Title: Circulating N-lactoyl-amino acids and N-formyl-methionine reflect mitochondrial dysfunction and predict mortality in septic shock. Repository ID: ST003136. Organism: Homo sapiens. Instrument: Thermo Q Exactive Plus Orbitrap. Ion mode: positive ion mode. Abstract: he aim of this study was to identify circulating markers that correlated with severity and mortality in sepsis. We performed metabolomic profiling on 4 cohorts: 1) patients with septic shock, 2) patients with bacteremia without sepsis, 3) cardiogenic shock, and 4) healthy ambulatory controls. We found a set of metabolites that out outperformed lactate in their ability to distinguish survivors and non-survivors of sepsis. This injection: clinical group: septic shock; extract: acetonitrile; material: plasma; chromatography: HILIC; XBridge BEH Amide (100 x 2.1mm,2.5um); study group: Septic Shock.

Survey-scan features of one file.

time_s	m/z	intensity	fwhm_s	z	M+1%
84	124.087	1.2e8	5	-	-
84	99.055	7.4e6	5	-	-
85	88.076	1.0e7	5	-	-
85	113.107	9.4e6	5	-	-
85	100.112	4.2e6	5	-	-
85	118.123	3.3e6	5	-	-
85	114.091	2.7e6	5	-	-
87	163.133	3.6e7	3	1	8
87	224.084	3.3e7	3	1	14
87	372.158	2.8e7	3	1	20
87	235.180	2.8e7	3	1	16
87	238.099	2.0e7	3	1	15
87	415.168	1.2e7	3	1	22
87	198.058	5.3e6	3	-	-
87	107.070	5.0e6	3	-	-
87	180.159	4.2e6	3	-	-
87	248.022	3.9e6	3	-	-
87	207.057	2.8e6	3	-	-
87	149.023	2.3e6	5	-	-
87	279.232	2.1e6	3	-	-
87	281.247	1.9e6	3	-	-
88	232.027	1.2e8	5	1	9
88	249.054	2.4e7	5	1	9
88	152.071	1.7e7	9	1	9
88	450.182	1.6e7	6	1	21
88	207.159	5.5e6	5	-	-
88	477.224	3.9e6	5	-	-
88	460.197	3.7e6	5	-	-
88	309.090	2.8e6	5	-	-
88	585.269	2.6e6	5	-	-
88	273.054	1.8e6	5	-	-
89	262.038	4.1e6	7	1	11
89	832.584	4.1e6	6	1	55
89	818.605	2.4e6	6	1	50
89	447.169	2.1e6	9	1	17
89	820.620	2.0e6	6	1	47
90	425.187	7.4e8	6	1	20
90	810.600	5.1e7	8	1	49
90	806.569	4.0e7	6	1	49
90	808.584	3.5e7	6	1	46
90	794.605	1.4e7	7	1	55
90	126.127	1.2e7	6	1	9
90	834.600	1.2e7	6	1	55
90	429.180	7.6e6	6	1	27
90	766.574	6.9e6	6	1	49
90	363.216	6.1e6	6	1	19
90	792.589	4.9e6	6	1	43
90	90.065	2.7e6	8	-	-
90	89.617	2.2e6	6	-	-
91	782.569	1.2e8	8	1	50
91	780.553	8.2e6	7	1	53
91	768.589	8.1e6	8	1	44
91	84.395	3.8e6	3	1	12
91	87.062	3.4e6	7	-	-
92	784.584	6.7e7	8	1	47
92	87.398	4.3e6	5	1	9
92	87.174	3.2e6	8	-	-
92	742.574	2.7e6	8	1	44
94	758.570	2.5e8	7	1	47
94	786.600	7.4e7	8	1	50
94	756.553	1.2e7	7	1	54
94	84.395	7.7e6	5	1	6
94	730.538	3.8e6	6	1	40
94	772.585	3.4e6	8	1	41
94	411.171	3.3e6	6	1	17
94	744.554	2.9e6	7	1	35
94	744.589	2.6e6	8	1	42
94	184.073	2.2e6	10	-	-
94	87.509	2.1e6	7	-	-
94	84.619	2.0e6	5	-	-
95	760.583	9.6e7	7	1	40
95	732.553	1.6e7	7	1	44
95	84.507	4.3e6	7	-	-
95	304.285	3.1e6	6	1	20
95	457.176	1.9e6	5	-	-
95	326.378	1.8e6	3	-	-
95	746.605	1.8e6	7	1	40
96	734.568	5.4e6	7	1	40
96	195.088	4.0e6	6	-	-
96	298.347	2.4e6	3	-	-
97	426.358	6.1e7	5	1	27
97	114.091	3.2e7	8	1	6
97	398.326	2.9e7	5	1	24
97	424.342	2.7e7	3	1	26
97	400.342	2.7e7	3	1	26
97	703.574	1.9e7	6	1	42
97	701.559	1.8e7	3	1	43
97	403.361	1.5e7	3	1	25
97	439.099	1.2e7	5	-	-
97	240.078	9.2e6	7	1	12
97	316.154	8.9e6	7	1	20
97	207.149	8.4e6	6	1	13
97	472.218	6.4e6	5	1	27
97	401.153	5.7e6	5	1	22
97	466.177	5.3e6	3	1	18
97	729.590	5.2e6	6	1	51
97	811.666	4.4e6	5	1	49
97	454.389	4.2e6	3	1	30
97	675.543	3.7e6	5	1	39
98	439.166	1.6e7	6	1	20
98	396.311	7.3e6	6	1	25
98	199.108	2.6e6	8	1	12
99	441.182	6.9e7	6	1	20
99	381.367	1.6e7	6	1	22
99	372.311	9.4e6	6	1	22
99	365.232	7.0e6	6	1	26
101	360.090	3.7e6	5	1	21
101	243.055	1.9e6	12	-	-
102	370.295	3.2e7	5	1	23
102	583.255	2.0e6	5	1	39
103	524.371	2.2e7	6	1	29
103	368.279	1.5e7	5	1	23
103	544.339	3.5e6	6	1	33
104	522.356	1.7e7	6	1	32
105	535.197	3.3e8	7	1	27
105	518.171	1.6e8	7	1	26
105	344.279	1.1e7	6	1	24
105	115.050	6.6e6	23	-	-
105	114.091	4.0e6	6	-	-
105	114.037	2.5e6	3	-	-
105	143.077	2.1e6	31	-	-
105	132.044	1.9e6	6	1	11
106	520.340	1.4e7	6	1	27
106	563.228	4.7e6	36	1	29
107	496.340	5.6e7	6	1	26
107	482.324	1.8e6	7	1	31
109	426.358	1.0e7	6	1	27
109	958.345	3.1e6	10	1	45
109	494.324	2.4e6	7	1	24
109	472.218	2.1e6	8	1	26
110	424.342	4.2e6	7	1	30
111	100.076	2.0e8	8	1	6
111	398.326	7.0e6	7	1	28
111	400.342	5.1e6	7	1	27
111	403.361	3.1e6	7	1	22
111	199.144	2.1e6	6	1	12
112	407.221	6.1e6	19	1	20
112	381.367	4.0e6	14	1	22
112	372.311	2.3e6	12	1	23
112	396.311	1.8e6	7	1	23
113	245.070	3.6e7	14	1	8
113	762.233	8.9e6	12	1	38
117	207.059	1.6e7	14	1	10
117	114.037	2.3e6	6	-	-
123	143.081	8.5e7	24	1	7
125	185.128	4.5e7	13	1	10
125	126.091	3.2e6	13	1	8
126	301.060	6.8e7	18	1	11
126	818.223	7.8e6	17	1	39
127	160.042	8.1e6	32	-	-
128	104.071	2.2e6	5	-	-
129	576.223	1.2e7	35	1	29
129	537.201	9.2e6	34	-	-
129	114.037	2.7e6	14	1	6
129	359.134	2.1e6	25	1	19
129	132.044	2.1e6	10	-	-
133	104.071	3.0e6	7	1	4
134	342.264	1.0e7	21	1	20
134	524.371	5.4e6	21	1	34
134	425.083	4.8e6	16	-	-
136	670.228	2.9e6	12	1	38
136	540.152	2.9e6	38	1	25
138	153.066	8.0e7	15	1	8
138	496.340	2.7e7	21	1	26
138	522.356	7.1e6	20	1	28
138	520.340	6.2e6	21	1	30
138	411.171	3.4e6	15	1	20
138	220.060	2.6e6	15	1	13
138	463.232	2.3e6	22	1	28
138	455.094	2.0e6	16	1	20
139	130.086	2.1e6	12	1	6
141	136.039	6.8e6	12	1	7
141	154.050	2.8e6	11	1	8
142	183.113	6.1e6	11	1	10
143	316.248	2.2e7	24	1	18
143	268.191	6.3e6	14	1	17
143	175.048	3.1e6	9	1	8
146	314.233	1.5e7	24	1	18
149	143.082	8.7e6	29	-	-
151	455.161	2.9e6	19	1	20
157	345.127	8.1e6	13	1	20
157	121.072	3.0e6	9	1	2
157	116.071	2.8e6	5	-	-
158	312.217	2.4e6	16	1	19
159	86.060	2.0e6	13	1	5
159	150.058	1.8e6	12	-	-
162	116.071	4.8e6	10	1	6
162	490.139	3.2e6	26	1	26
164	318.170	6.0e6	10	1	20
164	507.166	3.8e6	24	1	26
165	358.258	4.0e6	20	1	20
165	457.177	2.1e6	14	1	24
166	142.061	2.2e6	8	1	8
166	129.085	1.8e6	6	-	-
167	235.119	3.0e6	12	1	13
168	128.082	3.8e7	9	1	5
168	288.217	2.1e7	17	1	16
168	291.236	2.0e7	17	1	16
168	310.201	9.3e6	19	1	19
168	271.165	8.6e6	24	1	14
168	293.147	7.2e6	22	1	16
169	249.114	2.7e6	24	-	-
173	515.190	6.8e6	24	1	29
174	247.108	2.8e8	24	1	14
174	269.090	6.4e7	24	1	15
174	201.102	2.4e7	24	1	12
174	229.097	1.8e7	24	1	14
174	188.071	1.7e7	24	1	12
174	205.097	1.5e7	24	1	11
174	190.050	1.3e7	14	1	10
174	130.065	8.9e6	24	1	10
174	493.208	7.9e6	23	1	31
174	292.165	6.8e6	19	1	16
174	305.161	3.1e6	26	1	15
174	248.105	2.2e6	24	-	-
175	285.064	1.5e7	26	1	13
175	159.092	1.0e7	24	-	-
180	151.062	1.5e7	12	1	6
180	283.104	7.2e6	11	1	13
180	154.061	2.7e6	9	1	6
180	218.081	2.5e6	21	1	13
180	286.103	2.2e6	10	1	11
181	305.086	6.5e6	11	1	11
181	180.066	3.4e6	21	1	10
181	321.059	2.3e6	12	1	13
182	202.180	1.6e7	9	1	11
186	172.133	6.0e6	11	1	10
187	257.150	8.5e6	9	1	13
187	279.132	6.7e6	7	1	13
188	159.028	3.2e6	6	-	-
188	105.034	2.7e6	21	-	-
189	286.201	1.6e7	11	1	16
189	137.046	1.3e7	6	1	6
189	360.274	1.8e6	11	1	21
190	114.066	3.5e8	4	-	-
192	250.105	2.3e6	6	-	-
193	332.243	3.2e6	12	1	17
193	114.059	1.8e6	13	-	-
194	136.048	1.2e7	8	1	6
194	114.061	9.6e6	10	-	-
194	249.107	6.7e6	9	1	10
194	114.060	3.4e6	10	-	-
195	114.107	3.5e6	10	-	-
196	227.125	3.6e8	10	1	9
196	228.122	7.5e6	10	1	4
197	114.066	1.8e9	12	1	0
197	115.069	8.2e7	12	1	2
197	115.063	2.1e7	12	1	5
197	166.072	2.7e6	5	-	-
199	339.141	2.3e6	10	1	16
199	227.113	2.2e6	10	1	8
199	227.116	2.1e6	12	1	9
200	114.025	2.8e6	6	-	-
200	302.139	2.6e6	8	1	17
200	330.227	2.0e6	16	1	25
201	425.189	2.5e6	6	1	23
202	370.208	3.7e6	17	1	19
203	166.072	5.7e6	7	1	6
203	356.193	2.6e6	7	1	14
204	427.166	3.1e6	7	1	19
204	180.088	2.8e6	8	1	8
205	142.086	9.9e6	9	1	8
205	312.130	9.2e6	8	1	13
205	272.186	1.8e6	8	1	17
207	257.150	1.6e7	7	1	13
207	260.186	9.2e6	9	1	14
207	247.092	7.2e6	8	1	9
207	115.050	5.6e6	7	1	4
207	251.103	2.6e6	7	1	12
208	271.092	6.7e6	8	1	11
209	116.107	4.8e6	5	1	5
214	181.053	8.3e6	7	1	7
214	150.113	2.9e6	5	1	6
214	126.066	2.2e6	6	1	6
215	84.044	3.9e6	6	-	-
215	338.050	2.8e6	19	-	-
215	112.051	1.9e6	8	-	-
216	245.150	2.1e7	6	1	12
216	182.067	4.3e6	7	1	6
216	227.175	2.9e6	6	1	13
217	243.134	1.1e8	6	1	12
217	129.066	8.9e6	9	1	6
217	226.107	3.6e6	5	1	12
217	160.043	2.6e6	12	1	6
217	709.073	2.3e6	21	-	-
217	225.123	1.8e6	5	-	-
218	147.076	6.1e6	7	1	5
218	713.067	5.1e6	21	1	12
218	711.070	4.4e6	21	1	11
218	340.047	2.5e6	19	-	-
218	717.061	2.4e6	21	-	-
220	265.118	5.2e8	5	1	14
220	130.050	5.7e7	6	1	5
220	248.092	1.2e7	5	1	15
220	247.108	8.6e6	5	1	13
220	136.076	4.5e6	5	1	9
220	345.127	3.6e6	6	1	20
221	313.085	9.3e7	6	1	14
221	302.123	3.3e6	5	1	14
221	464.191	2.9e6	9	1	24
221	158.154	2.3e6	6	-	-
221	266.116	1.8e6	9	-	-
222	100.051	1.1e7	8	1	3
222	332.243	4.4e6	9	1	20
222	157.061	3.0e6	5	-	-
222	190.107	2.7e6	5	-	-
222	208.043	2.2e6	5	-	-
222	269.059	1.9e6	5	1	13
223	304.212	1.2e7	7	1	17
223	169.061	7.1e6	9	1	7
223	259.050	4.5e6	5	1	8
223	206.085	3.5e6	6	1	9
223	456.332	2.7e6	6	1	26
223	601.219	2.3e6	6	1	26
224	550.138	5.0e6	6	1	26
224	567.164	5.0e6	6	1	27
224	255.098	3.6e6	6	1	13
224	323.171	2.2e6	13	1	18
227	121.029	4.5e7	7	1	8
227	196.061	2.7e7	9	1	9
227	130.061	2.4e7	7	1	4
227	175.071	1.4e7	7	1	6
227	271.093	7.9e6	7	1	12
227	466.316	3.3e6	6	1	27
228	255.227	3.5e7	7	1	12
228	88.087	1.2e7	8	1	4
228	364.196	5.8e6	6	1	16
228	286.140	1.9e6	7	1	14
228	347.170	1.8e6	5	1	20
229	369.152	2.5e6	6	1	17
229	287.100	2.0e6	15	1	14
230	146.027	7.4e6	6	1	5
231	143.107	1.8e6	6	1	8
232	246.170	1.1e7	11	1	13
232	220.119	3.1e6	10	1	10
232	162.055	2.8e6	6	1	10
232	331.115	2.7e6	6	1	16
234	430.316	1.8e6	6	1	23
235	208.072	1.8e6	5	1	8
237	263.103	7.5e6	7	1	14
237	285.085	4.7e6	7	1	14
240	608.202	2.0e6	6	1	28
242	244.154	2.6e6	7	1	12
242	143.082	2.3e6	7	-	-
244	205.097	1.8e8	6	1	12
244	188.071	1.2e8	6	1	12
244	227.079	9.9e6	6	1	12
244	409.187	6.5e6	6	1	25
244	159.092	4.8e6	6	1	11
244	243.053	4.5e6	6	1	12
244	146.060	4.4e6	7	1	8
244	144.081	2.5e6	5	1	10
244	462.197	2.2e6	6	1	26
244	132.081	1.9e6	6	1	10
245	175.071	1.1e8	8	1	6
245	118.123	2.7e6	7	1	6
245	560.306	1.8e6	5	1	27
246	271.075	3.1e6	5	1	14
246	351.031	1.8e6	5	1	14
246	285.144	1.8e6	5	-	-
247	166.086	5.8e8	6	1	10
247	120.081	2.6e8	5	1	7
247	259.050	5.7e7	5	1	7
247	103.054	1.8e7	6	1	8
247	118.065	5.6e6	8	1	9
247	149.060	5.4e6	5	1	10
247	287.160	4.8e6	5	1	11
247	131.049	4.6e6	6	1	9
247	107.049	3.2e6	8	1	7
247	281.031	2.4e6	5	-	-
247	167.084	2.3e6	7	-	-
247	220.119	2.0e6	8	1	12
248	235.173	3.7e7	6	1	12
248	192.105	2.6e7	7	1	8
248	209.092	2.1e7	7	1	10
248	175.078	1.7e7	6	1	8
248	851.004	5.2e6	6	1	31
248	192.065	4.1e6	7	1	10
248	231.074	2.9e6	8	1	12
248	890.015	2.1e6	7	1	27
248	115.075	2.0e6	7	-	-
248	94.065	1.8e6	7	-	-
248	702.952	1.8e6	6	1	17
249	281.113	1.1e7	6	1	13
249	86.096	8.8e6	5	-	-
249	303.095	5.6e6	6	1	16
250	304.154	1.7e7	7	1	19
250	591.317	5.9e6	8	1	41
250	302.196	4.9e6	6	1	16
252	232.154	3.1e7	8	1	12
252	114.066	3.6e6	13	-	-
253	74.071	4.3e6	6	-	-
255	132.102	3.0e8	7	1	0
255	86.096	8.8e7	7	1	6
255	133.105	2.0e7	7	1	3
255	263.103	2.1e6	7	1	15
256	908.957	6.8e7	6	1	26
256	88.319	8.9e6	5	-	-
256	942.940	7.1e6	8	1	31
256	100.993	3.8e6	6	-	-
